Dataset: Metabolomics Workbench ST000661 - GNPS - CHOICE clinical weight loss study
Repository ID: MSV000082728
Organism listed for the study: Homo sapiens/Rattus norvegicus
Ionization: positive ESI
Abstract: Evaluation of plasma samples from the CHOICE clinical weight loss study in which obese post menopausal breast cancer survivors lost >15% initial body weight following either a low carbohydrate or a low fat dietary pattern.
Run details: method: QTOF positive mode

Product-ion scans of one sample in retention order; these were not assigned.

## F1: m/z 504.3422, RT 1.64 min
184.0745|100%
504.3403|49%
185.0775|40%
125.0023|23%
166.0651|16%
104.1101|13%
363.2929|10%
314.2808|9%
479.3270|8%
445.2750|8%

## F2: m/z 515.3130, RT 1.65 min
515.3137|100%
478.3286|18%
104.1089|17%
485.7777|8%
431.1863|6%
478.2612|4%
313.2753|4%
162.9479|4%
419.1856|3%
513.6909|2%

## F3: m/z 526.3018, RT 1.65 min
526.3019|100%
104.1091|36%
459.2648|20%
184.0810|16%
262.0764|14%
203.0084|14%
323.9695|12%
475.2182|11%
402.0381|10%
136.9315|10%

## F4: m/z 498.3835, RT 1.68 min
184.0743|100%
480.3346|60%
185.0775|50%
186.0784|36%
104.1087|28%
105.1121|11%
125.0010|9%
86.0992|8%
315.2798|5%
496.7732|5%

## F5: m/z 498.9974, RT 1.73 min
480.3395|100%
184.0741|86%
186.0781|82%
185.0782|51%
481.3414|26%
104.1095|23%
125.0041|18%
105.1127|17%
86.0999|9%
186.1044|6%

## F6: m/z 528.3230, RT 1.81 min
528.3195|100%
469.2867|76%
104.1085|16%
339.2871|15%
478.3318|12%
504.3441|10%
457.2031|9%
387.2953|9%
498.7889|6%
161.0189|5%

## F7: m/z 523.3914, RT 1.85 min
184.0739|100%
505.3477|48%
185.0764|29%
104.1085|24%
125.0005|7%
105.1120|7%
340.2926|6%
521.7075|6%
86.0984|4%
446.2736|3%

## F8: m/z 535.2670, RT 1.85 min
535.2706|100%
59.0631|28%
184.0733|27%
504.3478|21%
185.0773|13%
477.2220|8%
475.1980|5%
104.1063|5%
377.0891|4%
59.0742|4%

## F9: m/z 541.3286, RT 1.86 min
541.3313|100%
104.1081|11%
504.3462|11%
457.2040|7%
511.7951|5%
539.6202|5%
184.0762|4%
504.2765|4%
321.2105|3%
339.2896|3%

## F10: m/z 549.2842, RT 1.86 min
549.2870|100%
59.0651|20%
184.0735|13%
485.2632|7%
490.2484|5%
531.3716|5%
435.1725|3%
185.0786|2%
441.2456|1%
185.0874|1%

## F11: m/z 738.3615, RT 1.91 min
544.3370|100%
485.2637|21%
738.3642|12%
104.1075|3%

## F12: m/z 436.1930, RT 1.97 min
229.0023|100%
183.0432|41%
230.0057|40%
165.0316|35%
380.1129|25%
147.0215|16%
184.0457|15%
117.0091|13%
166.0348|11%
379.1008|9%

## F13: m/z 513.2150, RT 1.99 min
457.1508|100%
513.2194|66%
232.9832|9%
319.1925|6%
393.1819|3%
250.9899|3%
184.0730|3%
186.0800|3%
494.3565|2%

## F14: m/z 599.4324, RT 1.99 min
319.1943|100%
599.4344|67%
184.0724|5%
104.1081|5%
470.2378|4%
337.2034|4%
436.2433|3%
163.1148|3%
492.3474|3%
539.1952|3%

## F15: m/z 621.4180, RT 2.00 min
621.4109|100%
510.3476|5%
505.2846|3%
184.0747|3%
427.0101|3%
561.2998|2%
504.3243|2%
458.2022|2%
104.1097|2%
603.0163|1%

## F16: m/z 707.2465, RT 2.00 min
707.2462|100%
457.1520|93%
513.2124|51%
427.0118|41%
513.3591|13%
217.0145|6%
511.3562|6%
445.0144|5%
604.2000|3%
445.0334|3%

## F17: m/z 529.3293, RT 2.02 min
529.3281|100%
492.3458|14%
104.1078|11%
445.2017|9%
327.2936|7%
492.2700|4%
316.9502|4%
499.7915|3%
336.6598|3%
162.9472|2%

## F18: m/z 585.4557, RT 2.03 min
585.4561|100%
104.1068|18%
184.0728|12%
510.3595|10%
327.2862|9%
548.3000|8%
510.3864|7%
493.2888|7%
492.3447|5%
473.2557|5%

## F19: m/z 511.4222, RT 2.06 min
184.0742|100%
493.3479|47%
185.0772|30%
104.1094|22%
125.0008|7%
105.1117|7%
328.2928|6%
509.7410|6%
86.0987|4%
434.2764|2%

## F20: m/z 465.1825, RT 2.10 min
465.1791|100%
259.0133|53%
213.0517|37%
195.0411|15%
113.0012|8%
147.0208|8%
117.0108|8%
409.1167|7%
165.0312|4%
83.0503|2%

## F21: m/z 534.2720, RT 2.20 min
433.1535|100%
534.2737|68%
184.0732|49%
377.0921|29%
125.0021|13%
244.9978|11%
321.0310|10%
335.1747|7%
489.2185|4%
447.2793|3%

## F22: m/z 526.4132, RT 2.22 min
184.0736|100%
185.0768|44%
186.0778|32%
508.3654|10%
125.0001|4%
524.7117|3%

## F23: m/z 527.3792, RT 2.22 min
527.3793|100%
184.0734|40%
186.0784|26%
185.0773|21%
509.3655|7%
187.0811|7%
125.0010|3%
86.0991|1%
127.0047|1%
104.1071|1%

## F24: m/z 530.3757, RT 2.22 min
530.3781|100%
471.3032|40%
489.2223|14%
341.3033|12%
347.3143|7%
232.9821|4%
131.0096|2%
341.3210|2%
104.1096|1%
342.3073|1%

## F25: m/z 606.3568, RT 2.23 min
606.3626|100%
546.3541|62%
487.2744|18%
547.2988|6%
104.1094|6%
412.0487|4%
546.3950|3%
487.3055|3%
341.2959|3%
604.4403|2%

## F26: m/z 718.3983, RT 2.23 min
524.3718|100%
184.0737|32%
718.3970|21%
506.3605|4%

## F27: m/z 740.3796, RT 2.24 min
546.3540|100%
487.2813|22%
740.3793|15%
341.3049|5%
146.9837|2%

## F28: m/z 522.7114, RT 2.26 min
184.0727|100%
504.3471|45%
258.1141|10%
104.1086|9%
125.0017|3%
86.0976|3%
184.0944|3%

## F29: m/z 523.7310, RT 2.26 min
184.0729|100%
506.3600|11%
506.3785|5%
104.1106|4%
125.0065|4%
185.0773|4%
505.3445|3%
124.9979|2%

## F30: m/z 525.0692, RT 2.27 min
184.0739|100%
506.3620|11%
125.0005|9%
185.0774|7%
507.3638|5%
86.0989|4%
341.3055|2%
